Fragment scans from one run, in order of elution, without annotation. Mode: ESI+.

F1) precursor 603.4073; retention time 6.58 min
    Peak m/z            I
    157.0941        0.006
    574.3845        0.010
    574.8895        0.006
    582.3853        0.009
    582.8872        0.005
    600.7258        0.010
    601.0610        0.008
    601.3926        0.005
    603.4073        1.000

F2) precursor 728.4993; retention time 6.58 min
    Peak m/z            I
    117.0575        0.007
    175.1064        0.006
    685.4388        0.007
    698.4691        0.009
    698.9726        0.006
    699.4774        0.040
    699.9828        0.026
    700.4842        0.010
    728.4998        1.000

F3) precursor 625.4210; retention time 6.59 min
    Peak m/z            I
    475.9893        0.011
    477.9841        0.020
    540.0032        0.045
    558.0174        0.016
    614.3951        0.018
    622.0286        0.531
    623.0316        0.131
    625.4203        1.000

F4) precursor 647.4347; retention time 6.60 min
    Peak m/z            I
    574.3873        0.023
    603.4072        1.000
    603.9086        0.742
    604.4107        0.285
    604.9138        0.084
    605.4160        0.021
    614.3947        0.026
    619.4207        0.021
    644.7531        0.046
    645.0880        0.041
    645.4203        0.032
    647.4340        0.710

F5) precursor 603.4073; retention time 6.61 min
    Peak m/z            I
    157.0940        0.005
    582.3847        0.011
    582.8840        0.006
    600.7256        0.005
    603.4072        1.000

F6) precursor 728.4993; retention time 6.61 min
    Peak m/z            I
    117.0565        0.005
    685.4384        0.006
    699.4773        0.009
    699.9765        0.007
    728.4990        1.000

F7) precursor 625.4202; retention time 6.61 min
    Peak m/z            I
    477.9881        0.018
    540.0016        0.044
    558.0135        0.012
    603.4064        0.016
    614.3992        0.032
    614.8996        0.015
    622.0284        0.493
    623.0307        0.128
    625.4205        1.000

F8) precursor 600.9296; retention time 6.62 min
    Peak m/z            I
     99.0436        0.086
    115.0425        0.066
    157.0938        0.361
    215.1423        0.099
    371.2302        0.076
    519.2606        0.105
    582.3826        1.000
    582.8869        0.635
    583.3842        0.138
    597.4062        0.225
    597.9083        0.418
    598.4037        0.333
    598.9036        0.194
    599.3997        0.094

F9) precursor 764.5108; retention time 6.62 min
    Peak m/z            I
    603.4072        0.028
    699.4731        0.026
    720.4818        0.046
    720.9839        0.024
    727.4955        0.021
    727.9927        0.022
    728.4988        1.000
    729.0001        0.770
    729.5025        0.293
    730.0031        0.090
    730.5042        0.025
    762.5115        0.087
    764.5106        0.859

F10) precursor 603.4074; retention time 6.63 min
    Peak m/z            I
    582.3833        0.011
    582.8849        0.008
    603.4076        1.000

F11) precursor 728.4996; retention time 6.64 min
    Peak m/z            I
    117.0572        0.005
    728.4994        1.000

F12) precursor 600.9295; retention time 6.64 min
    Peak m/z            I
     99.0435        0.115
    115.0408        0.078
    157.0945        0.407
    215.1426        0.105
    371.2318        0.071
    429.2784        0.079
    519.2582        0.180
    520.2629        0.070
    582.3834        1.000
    582.8856        0.630
    583.3845        0.180
    597.4075        0.151
    597.9095        0.297
    598.4025        0.220
    598.8978        0.136

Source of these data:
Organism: Paenibacillus
Instrument: impact HD
Time: 96 h
Medium: Nutrient Broth
Material: bacterial culture extract
Study: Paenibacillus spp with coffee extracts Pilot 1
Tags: Paenibacillus, Coffee
Accession: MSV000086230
